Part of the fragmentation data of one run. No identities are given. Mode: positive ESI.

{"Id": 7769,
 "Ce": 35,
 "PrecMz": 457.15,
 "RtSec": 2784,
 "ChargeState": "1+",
 "x": [413.09,439.31,371.10,413.71,305.10,369.36,323.12,277.22,394.49,416.62],
 "i": [100,5,2,2,1,1,1,1,1,1]}

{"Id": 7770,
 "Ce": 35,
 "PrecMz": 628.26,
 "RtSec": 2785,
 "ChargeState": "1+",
 "x": [610.60,609.58,582.21,593.13,557.17,539.05,566.05,584.40,400.89,368.18,365.11,452.86,556.39,418.76,591.67,521.22,466.30,424.19],
 "i": [100,25,21,19,18,17,11,9,8,7,6,6,6,6,5,5,5,5]}

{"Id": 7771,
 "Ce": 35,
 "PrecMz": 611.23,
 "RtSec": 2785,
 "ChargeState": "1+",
 "x": [537.20,594.22,353.16,522.35,219.18,400.61,383.79,523.11,575.79,436.36,592.33,549.60,564.14,593.44,550.21,548.96,490.71,557.36],
 "i": [100,96,89,87,82,76,75,74,61,61,59,50,49,48,45,45,37,36]}

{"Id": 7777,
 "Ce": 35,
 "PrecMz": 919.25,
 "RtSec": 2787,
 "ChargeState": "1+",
 "x": [287.05,580.83],
 "i": [100,1]}

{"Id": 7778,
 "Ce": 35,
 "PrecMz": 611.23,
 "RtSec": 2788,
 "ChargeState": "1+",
 "x": [594.12,522.28,595.23,595.86,540.61,346.18,487.98,557.33,577.17,296.51,575.46,602.71,454.15,523.32,418.45,461.27,583.56,479.49],
 "i": [100,58,46,40,38,37,36,30,30,30,27,26,25,25,24,19,18,17]}

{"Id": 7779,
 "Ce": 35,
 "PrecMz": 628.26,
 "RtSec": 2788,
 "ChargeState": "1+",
 "x": [610.74,609.81,583.38,584.44,369.04,593.10,575.19,534.82,577.89,363.27,544.55,553.09,566.30,618.81,531.22,325.89,379.15,508.58],
 "i": [100,34,19,18,15,14,14,11,11,9,8,8,8,7,6,6,6,6]}

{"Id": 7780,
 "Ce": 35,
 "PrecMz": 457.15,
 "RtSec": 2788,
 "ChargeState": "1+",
 "x": [413.17,305.03,371.15,438.82,439.47,411.05,303.11,277.01],
 "i": [100,5,4,3,2,2,2,1]}

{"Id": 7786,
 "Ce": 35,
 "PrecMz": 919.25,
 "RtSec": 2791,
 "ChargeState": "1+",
 "x": [287.12,581.14],
 "i": [100,2]}

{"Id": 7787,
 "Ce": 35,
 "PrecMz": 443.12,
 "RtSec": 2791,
 "x": [399.29,398.24,195.04,425.34,397.21,357.14,237.24,424.57,371.24,177.05,149.03,302.96,382.42,247.23,385.79,219.68,289.17,378.22],
 "i": [100,69,49,29,26,19,17,16,12,10,9,9,7,6,6,6,6,5]}

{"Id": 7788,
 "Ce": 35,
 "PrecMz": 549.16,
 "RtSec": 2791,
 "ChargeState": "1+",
 "x": [387.15,301.06,531.12,513.05,530.34,503.08,343.03,367.24,495.43,409.17,324.93,539.91,468.76,532.08,485.59,419.66,399.95,429.19],
 "i": [100,30,28,15,12,10,10,8,7,7,6,6,6,6,6,5,4,4]}

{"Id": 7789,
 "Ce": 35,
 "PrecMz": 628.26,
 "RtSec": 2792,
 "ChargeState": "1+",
 "x": [611.08,611.81,585.26,587.11,614.60,441.21,475.34,448.94,312.59,499.15,508.10,545.19,467.25,505.10,535.96,525.65,388.18,599.11],
 "i": [100,70,53,51,40,30,26,23,23,20,19,18,18,14,14,13,11,10]}

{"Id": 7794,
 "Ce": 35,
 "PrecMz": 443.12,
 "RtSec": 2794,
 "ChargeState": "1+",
 "x": [195.02,399.25,425.21,398.45,397.69,148.94,177.10,407.05,302.98,291.14,237.07,424.40,433.78,290.04,263.25,272.93,357.23,234.95],
 "i": [100,46,42,25,20,11,11,11,10,9,8,7,6,6,5,4,4,4]}

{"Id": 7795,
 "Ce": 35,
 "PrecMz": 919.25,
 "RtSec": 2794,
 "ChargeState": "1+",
 "x": [287.03,288.13,879.78,875.33],
 "i": [100,21,1,1]}

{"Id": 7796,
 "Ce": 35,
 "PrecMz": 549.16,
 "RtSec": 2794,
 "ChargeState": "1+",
 "x": [387.16,531.12,301.16,409.21,325.08,513.15,530.23,299.17,343.24,540.19,367.15,313.22,368.71,536.52,504.91,469.21,286.95,505.57],
 "i": [100,20,19,13,13,9,7,6,5,4,4,4,3,3,3,3,2,2]}

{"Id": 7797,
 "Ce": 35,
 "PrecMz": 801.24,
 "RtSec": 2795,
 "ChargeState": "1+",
 "x": [369.05,639.09,432.97,674.73,476.94,512.88,620.69,332.87,415.09,675.36,613.07,315.15,446.87,291.14,270.41,783.32,511.88,711.35],
 "i": [100,48,33,29,24,19,18,16,15,10,10,9,7,7,7,7,7,6]}

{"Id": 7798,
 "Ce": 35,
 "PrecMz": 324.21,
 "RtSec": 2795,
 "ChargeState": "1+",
 "x": [268.13,212.12,306.08],
 "i": [100,3,1]}

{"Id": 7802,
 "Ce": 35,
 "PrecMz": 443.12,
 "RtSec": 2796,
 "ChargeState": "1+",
 "x": [195.02,177.00,399.24,425.23,398.32,148.97,291.07,237.25,303.15,219.02,167.01,400.26,231.06,321.11,272.91,261.17,407.54,263.15],
 "i": [100,14,10,6,5,5,3,3,3,2,2,1,1,1,1,1,1,1]}

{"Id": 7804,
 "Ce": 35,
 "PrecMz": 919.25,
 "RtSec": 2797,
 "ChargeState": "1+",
 "x": [286.99,288.09,875.27],
 "i": [100,20,1]}

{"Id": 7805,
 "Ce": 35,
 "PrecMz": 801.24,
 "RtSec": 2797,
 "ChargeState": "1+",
 "x": [638.97,674.93,432.91,369.09,621.04,513.13,690.38,477.10,637.98,714.83,657.20,368.26,315.30,494.92,746.17,520.98,488.74,351.13],
 "i": [100,79,67,66,36,33,30,29,19,16,16,16,15,15,15,15,14,12]}

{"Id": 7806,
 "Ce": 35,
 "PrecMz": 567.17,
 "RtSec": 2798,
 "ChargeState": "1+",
 "x": [401.01,548.57,549.22,319.18,301.17,523.34,343.16,383.13,513.14,504.55,530.86,437.49,522.22,388.29,463.35,467.65,554.73,520.89],
 "i": [100,48,45,26,23,20,20,19,18,13,13,11,10,8,8,8,8,8]}

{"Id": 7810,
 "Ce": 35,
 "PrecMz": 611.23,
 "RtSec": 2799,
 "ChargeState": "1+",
 "x": [593.09,576.05,557.25,464.76,584.30,581.45,486.66,566.74,287.14,574.51,582.31,592.23,435.34,593.80,530.40,179.21,546.28,411.23],
 "i": [100,73,71,47,33,31,26,26,25,25,23,21,20,18,18,17,17,15]}

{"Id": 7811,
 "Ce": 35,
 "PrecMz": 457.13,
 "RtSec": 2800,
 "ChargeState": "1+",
 "x": [413.22,439.25,438.43,420.98,294.82,208.83,411.10,447.86,244.91,399.42,304.69,309.18,191.04,364.27,289.01,315.48,310.92,222.14],
 "i": [100,28,7,7,7,6,6,5,5,5,5,4,4,4,4,3,3,3]}

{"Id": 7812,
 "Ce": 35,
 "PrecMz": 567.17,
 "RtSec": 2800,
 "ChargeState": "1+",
 "x": [549.02,401.15,513.03,530.87,300.97,548.12,383.09,343.06,522.20,475.34,405.42,510.23,319.16,476.61,550.01,523.03,503.19,387.05],
 "i": [100,75,20,20,17,14,13,12,9,8,7,6,6,6,6,6,5,5]}

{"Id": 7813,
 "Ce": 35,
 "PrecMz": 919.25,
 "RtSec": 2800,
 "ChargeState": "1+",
 "x": [287.06,288.18,581.24,845.11,876.35,625.90],
 "i": [100,26,1,1,1,1]}

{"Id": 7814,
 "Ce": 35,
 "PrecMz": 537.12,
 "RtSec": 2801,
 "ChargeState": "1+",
 "x": [289.03,519.00,501.00,331.08,495.99,313.08,355.13,397.13,383.16,152.88,365.19,415.26,513.53,179.08,194.90,162.99,230.19,457.01],
 "i": [100,31,12,11,10,10,10,8,4,3,3,3,2,2,2,2,1,1]}

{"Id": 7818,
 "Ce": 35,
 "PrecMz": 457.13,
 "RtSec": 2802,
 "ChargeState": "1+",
 "x": [439.17,413.12,209.09,304.93,351.06,317.44,347.26,251.06,265.22,176.31,340.41,397.00,191.17,163.10,289.17,395.97,359.43,399.17],
 "i": [100,74,30,15,9,8,8,8,7,7,6,6,6,6,6,5,4,4]}

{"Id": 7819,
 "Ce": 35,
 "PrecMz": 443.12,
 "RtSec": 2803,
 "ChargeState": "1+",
 "x": [196.07,194.99,176.96,178.02,149.01,150.02,426.30,166.92,230.82,168.07,231.91,304.20,408.06,238.06,382.28,237.15,425.59,220.09],
 "i": [100,100,14,13,7,5,4,3,3,3,2,2,2,2,2,1,1,1]}

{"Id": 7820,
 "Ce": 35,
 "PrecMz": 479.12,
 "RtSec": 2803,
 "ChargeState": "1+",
 "x": [435.14,393.13,231.00,270.99,375.20,227.05,417.10],
 "i": [100,5,5,5,2,1,1]}

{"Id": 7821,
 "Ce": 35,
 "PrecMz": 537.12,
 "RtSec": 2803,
 "x": [289.06,519.07,331.09,495.99,397.10,501.06,313.13,355.10,383.09,513.77,194.93,152.85,178.82,415.04,456.97,365.28,400.99,512.78],
 "i": [100,26,14,13,10,8,7,6,3,2,2,2,1,1,1,1,1,1]}

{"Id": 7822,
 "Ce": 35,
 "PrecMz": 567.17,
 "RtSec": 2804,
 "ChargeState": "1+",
 "x": [401.03,549.23,301.13,548.22,512.99,521.41,342.95,375.08,522.30,383.11,219.12,523.42,387.94,319.24,530.76,468.41,387.17,251.50],
 "i": [100,52,24,18,13,12,12,8,8,8,7,7,6,6,6,6,5,5]}

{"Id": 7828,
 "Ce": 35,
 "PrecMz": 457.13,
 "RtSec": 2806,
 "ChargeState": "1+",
 "x": [439.10,209.06,413.26,251.11,325.37,394.27,448.22,316.96,439.96,421.08,295.07,399.24,321.06,326.24,180.94,305.31,163.04,279.31],
 "i": [100,79,67,28,15,11,10,10,9,7,4,4,4,4,4,3,3,3]}

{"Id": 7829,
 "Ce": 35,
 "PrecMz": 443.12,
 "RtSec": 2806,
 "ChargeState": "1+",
 "x": [194.98,195.95,176.98,178.04,148.93,150.01,166.94,230.91,426.25,232.00,407.99,238.05,168.06,304.17,434.99,406.68,236.94],
 "i": [100,98,14,13,7,6,3,3,3,2,2,2,1,1,1,1,1]}

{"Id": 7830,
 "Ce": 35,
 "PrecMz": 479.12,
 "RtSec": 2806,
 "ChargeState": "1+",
 "x": [435.16,393.22,231.07,271.05,227.00],
 "i": [100,6,6,5,2]}

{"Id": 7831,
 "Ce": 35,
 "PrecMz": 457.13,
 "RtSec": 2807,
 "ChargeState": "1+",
 "x": [440.23,209.13,210.12,421.52,422.15,413.34,296.12,414.32,438.89,412.47,398.32,163.84,442.42,311.01,386.94,443.78,394.32,251.01],
 "i": [100,93,46,35,33,29,22,20,20,14,11,10,10,10,9,8,8,8]}

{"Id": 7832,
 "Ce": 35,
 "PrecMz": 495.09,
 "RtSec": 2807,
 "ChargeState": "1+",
 "x": [451.08,409.04,477.17],
 "i": [100,3,2]}

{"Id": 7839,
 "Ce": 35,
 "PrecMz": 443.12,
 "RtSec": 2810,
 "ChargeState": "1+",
 "x": [195.99,195.01,177.99,176.96,149.99,149.01,426.07,166.99,230.94,408.07,237.04,167.98,231.93,238.14,303.99,220.03],
 "i": [100,98,12,12,6,5,4,3,2,2,2,2,2,1,1,1]}

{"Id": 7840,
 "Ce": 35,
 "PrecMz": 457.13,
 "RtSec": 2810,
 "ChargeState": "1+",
 "x": [209.05,210.13,440.16,413.68,372.39,415.17,190.98,280.40,399.19,379.06,405.10,288.27,228.46,443.06,384.11,358.26,395.41,230.25],
 "i": [100,82,71,50,22,19,13,11,10,9,9,9,9,9,9,8,8,8]}

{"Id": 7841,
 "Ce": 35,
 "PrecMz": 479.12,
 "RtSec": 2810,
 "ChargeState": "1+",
 "x": [435.16,231.08,393.23,271.05,227.08],
 "i": [100,5,5,5,2]}

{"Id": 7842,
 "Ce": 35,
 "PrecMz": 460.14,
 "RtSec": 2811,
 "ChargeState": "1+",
 "x": [442.20,395.78,396.85,400.70,331.23,246.95,423.25,440.94,314.14,446.03,414.88,451.29,273.23,313.46,181.06,443.30,337.19,173.21],
 "i": [100,45,28,24,22,22,20,19,18,17,15,15,14,13,13,12,12,12]}

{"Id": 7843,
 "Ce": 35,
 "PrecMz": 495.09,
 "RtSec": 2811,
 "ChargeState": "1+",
 "x": [451.11,409.13,477.14],
 "i": [100,3,1]}

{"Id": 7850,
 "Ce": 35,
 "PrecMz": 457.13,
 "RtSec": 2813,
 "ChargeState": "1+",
 "x": [210.12,209.05,440.26,439.40,412.27,251.24,448.69,414.20,282.88,190.71,311.10,353.92,194.90,421.99,318.41,262.92,217.26,430.36],
 "i": [100,79,53,28,26,23,19,16,14,12,12,11,11,10,10,10,9,9]}

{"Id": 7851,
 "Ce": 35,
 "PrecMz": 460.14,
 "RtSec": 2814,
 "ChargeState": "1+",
 "x": [442.11,450.76,415.12,419.10,321.40,424.31,443.19,399.13,192.00,431.71,280.25,379.26,339.08,404.25,414.40,227.25,423.62,370.64],
 "i": [100,55,38,26,21,19,19,17,17,14,13,13,13,12,11,11,10,10]}

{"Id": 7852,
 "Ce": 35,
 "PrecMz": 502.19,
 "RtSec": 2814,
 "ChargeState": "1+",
 "x": [209.03,456.67,420.87,191.05,455.97,163.04,438.44,484.32,439.21,486.18,354.13,180.88,339.32,458.55,379.03,440.41,322.98,395.35],
 "i": [100,31,16,6,6,3,3,3,3,2,2,2,1,1,1,1,1,1]}

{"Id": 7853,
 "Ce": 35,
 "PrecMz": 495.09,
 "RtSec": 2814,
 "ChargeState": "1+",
 "x": [451.07,409.16,286.92],
 "i": [100,4,1]}

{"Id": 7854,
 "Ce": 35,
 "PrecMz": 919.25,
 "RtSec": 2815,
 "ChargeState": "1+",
 "x": [287.08],
 "i": [100]}

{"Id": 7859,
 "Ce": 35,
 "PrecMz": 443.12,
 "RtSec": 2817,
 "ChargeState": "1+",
 "x": [194.96,177.02,149.01,167.02,230.88,406.98,237.06],
 "i": [100,12,6,3,2,2,1]}

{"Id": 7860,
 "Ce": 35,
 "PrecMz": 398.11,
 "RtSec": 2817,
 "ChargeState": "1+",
 "x": [195.02,380.37,177.02,379.62,266.09,362.07,293.15,144.99],
 "i": [100,47,21,14,10,6,3,2]}

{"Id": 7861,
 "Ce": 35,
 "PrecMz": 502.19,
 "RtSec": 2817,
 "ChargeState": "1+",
 "x": [209.01,456.59,420.80,190.90,484.11,474.34,455.99,162.93,458.29,322.06,439.16,438.28,421.48,261.89,181.07,304.46,432.75,412.06],
 "i": [100,38,22,9,4,3,3,3,2,2,2,2,2,2,2,2,1,1]}

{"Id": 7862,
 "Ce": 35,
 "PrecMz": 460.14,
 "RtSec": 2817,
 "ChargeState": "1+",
 "x": [442.00,397.42,443.12,450.87,416.10,441.06,415.10,217.32,220.98,365.25,280.03,399.38,446.41,406.31,290.35,235.01,309.39,337.80],
 "i": [100,48,24,21,20,20,17,16,15,15,15,15,14,14,13,12,12,12]}

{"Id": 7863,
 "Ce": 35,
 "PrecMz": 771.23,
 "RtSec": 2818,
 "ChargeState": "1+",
 "x": [432.98,339.00,609.09,483.11,644.92,321.06,591.18,447.12,608.41,288.88,450.89,302.79,271.01,464.88,285.09,307.01,337.43,626.91],
 "i": [100,81,62,49,46,18,14,14,13,8,7,7,7,6,6,4,4,4]}

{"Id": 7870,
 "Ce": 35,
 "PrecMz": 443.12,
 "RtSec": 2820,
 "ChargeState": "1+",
 "x": [194.98,177.00,148.95,167.03,230.96,237.07,407.14,303.18],
 "i": [100,14,7,3,2,2,1,1]}

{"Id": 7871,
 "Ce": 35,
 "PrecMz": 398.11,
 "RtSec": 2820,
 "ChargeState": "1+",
 "x": [194.93,380.33,176.96,379.21,362.21],
 "i": [100,17,15,3,1]}

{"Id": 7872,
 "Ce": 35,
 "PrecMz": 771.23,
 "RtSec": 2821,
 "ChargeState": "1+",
 "x": [433.11,339.00,608.97,644.99,483.20,321.16,590.98,626.89,302.95,415.27,447.11,271.01,500.96,285.18,450.93,753.24,429.08,306.97],
 "i": [100,90,71,68,45,13,13,12,12,10,10,8,7,7,5,5,5,4]}

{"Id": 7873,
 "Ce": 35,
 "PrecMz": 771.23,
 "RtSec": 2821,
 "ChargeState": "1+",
 "x": [338.95,433.05,608.98,434.09,645.03,610.20,646.15,339.95,483.05,592.10,591.00,321.11,626.96,484.20,285.00,450.92,303.94,448.18],
 "i": [100,75,54,45,40,36,35,34,26,21,20,20,16,16,12,11,10,10]}

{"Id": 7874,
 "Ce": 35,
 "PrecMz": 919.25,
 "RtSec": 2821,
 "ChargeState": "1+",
 "x": [287.02,885.89,580.96],
 "i": [100,1,1]}

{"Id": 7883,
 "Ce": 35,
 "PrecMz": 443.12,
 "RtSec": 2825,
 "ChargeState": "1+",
 "x": [194.96,177.04,148.93,167.02,230.87,237.01,303.15,406.97],
 "i": [100,13,7,3,2,2,1,1]}

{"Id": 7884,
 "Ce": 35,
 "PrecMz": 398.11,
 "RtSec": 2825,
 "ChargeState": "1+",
 "x": [194.95,176.98,380.41,379.46],
 "i": [100,14,14,2]}

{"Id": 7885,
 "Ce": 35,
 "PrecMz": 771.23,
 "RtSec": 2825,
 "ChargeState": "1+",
 "x": [433.10,339.06,609.00,645.11,483.19,627.14,447.04,321.13,591.07,270.97,285.09,306.98,288.95,464.77,302.85,608.37,261.03,482.53],
 "i": [100,76,66,48,41,15,13,12,12,9,7,7,6,6,5,5,5,4]}

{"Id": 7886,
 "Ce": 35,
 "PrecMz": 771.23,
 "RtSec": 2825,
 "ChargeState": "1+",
 "x": [338.96,433.02,608.96,644.95,610.11,434.07,483.00,645.84,339.99,484.11,321.07,447.03,592.21,591.24,626.90,573.92,271.08,701.98],
 "i": [100,86,54,43,39,36,32,29,24,19,16,15,14,14,12,9,9,8]}

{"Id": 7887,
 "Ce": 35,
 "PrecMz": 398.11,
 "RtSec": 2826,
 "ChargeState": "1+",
 "x": [196.04,194.97,381.36,178.10,177.04,380.41,363.17,364.12,366.78,338.09],
 "i": [100,82,23,18,11,8,2,2,1,1]}

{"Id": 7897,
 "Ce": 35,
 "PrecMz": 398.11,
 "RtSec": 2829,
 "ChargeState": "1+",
 "x": [195.98,194.90,381.26,178.05,177.02,382.00,380.38,363.96,388.68,379.75,337.15],
 "i": [100,77,23,17,12,8,5,2,1,1,1]}

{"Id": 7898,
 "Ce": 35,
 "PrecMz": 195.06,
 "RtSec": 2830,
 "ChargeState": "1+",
 "x": [176.95,138.02],
 "i": [100,1]}

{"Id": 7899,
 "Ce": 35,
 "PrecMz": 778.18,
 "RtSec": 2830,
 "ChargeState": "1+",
 "x": [759.38,711.64,760.44,723.37,375.74,490.61,702.49,471.19,730.93,657.72,712.46,587.86,554.30,763.97,364.23,484.50,732.93,569.59],
 "i": [100,80,60,45,44,38,38,34,34,32,32,30,22,22,21,17,16,15]}

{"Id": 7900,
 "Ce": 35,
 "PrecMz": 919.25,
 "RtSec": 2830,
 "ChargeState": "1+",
 "x": [287.07],
 "i": [100]}

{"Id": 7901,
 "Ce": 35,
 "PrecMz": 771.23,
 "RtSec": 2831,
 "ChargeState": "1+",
 "x": [434.17,339.00,646.00,433.03,610.15,645.09,609.34,339.99,484.15,286.08,483.28,321.13,253.00,592.09,322.02,658.23,753.24,465.32],
 "i": [100,88,64,61,60,51,49,37,24,19,16,15,15,14,14,14,14,13]}

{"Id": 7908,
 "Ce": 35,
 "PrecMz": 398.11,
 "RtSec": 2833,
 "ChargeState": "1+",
 "x": [196.01,194.93,381.51,178.07,177.06,380.54,379.91,364.03,378.19,384.27],
 "i": [100,69,22,14,12,4,3,2,1,1]}

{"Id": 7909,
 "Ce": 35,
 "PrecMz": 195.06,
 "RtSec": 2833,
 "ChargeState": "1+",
 "x": [176.95,137.96],
 "i": [100,2]}

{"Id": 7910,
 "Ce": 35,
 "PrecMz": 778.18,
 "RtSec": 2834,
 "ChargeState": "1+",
 "x": [760.52,759.86,582.95,759.11,693.09,699.99,681.52,656.38,451.95,412.73,405.35,657.03,731.10,624.17,702.58,515.35,436.35,304.26],
 "i": [100,77,74,73,71,70,53,52,41,38,36,30,24,24,23,23,20,20]}

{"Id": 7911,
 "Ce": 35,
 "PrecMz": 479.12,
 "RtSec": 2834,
 "x": [317.06,435.15,460.87,383.12,443.17],
 "i": [100,13,2,2,2]}

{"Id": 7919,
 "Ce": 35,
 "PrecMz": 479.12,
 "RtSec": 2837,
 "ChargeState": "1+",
 "x": [317.08,435.26,461.04,383.23],
 "i": [100,10,4,1]}

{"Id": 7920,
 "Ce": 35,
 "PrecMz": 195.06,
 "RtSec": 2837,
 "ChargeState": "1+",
 "x": [176.95,138.03],
 "i": [100,2]}

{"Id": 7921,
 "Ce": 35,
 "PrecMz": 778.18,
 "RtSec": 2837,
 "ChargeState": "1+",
 "x": [733.66,713.49,759.32,760.21,649.14,432.15,756.53,352.02,340.03,592.37,670.72,616.36,584.05,685.89,630.68,353.37,610.54,227.50],
 "i": [100,60,54,48,48,46,40,38,36,30,30,26,23,22,18,18,16,15]}

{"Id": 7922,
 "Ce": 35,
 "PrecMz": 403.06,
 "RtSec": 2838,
 "x": [227.00,208.98,216.92,198.98,384.25,385.34,164.97,146.86,359.15,204.83,325.26,366.14,329.14,190.99],
 "i": [100,33,23,9,4,4,4,3,1,1,1,1,1,1]}

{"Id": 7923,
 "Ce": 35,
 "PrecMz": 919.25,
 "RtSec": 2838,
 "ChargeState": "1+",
 "x": [287.05,288.01],
 "i": [100,25]}

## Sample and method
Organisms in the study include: Daucus carota, Capsicum annuum, Malus pumila, Brassica oleracea var. italica
MS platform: LTQ-FT (Thermo Fisher Scientific)
Run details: tissue: root; isolate: KDRI2022_SE62_KP004; organism: Daucus carota
Study: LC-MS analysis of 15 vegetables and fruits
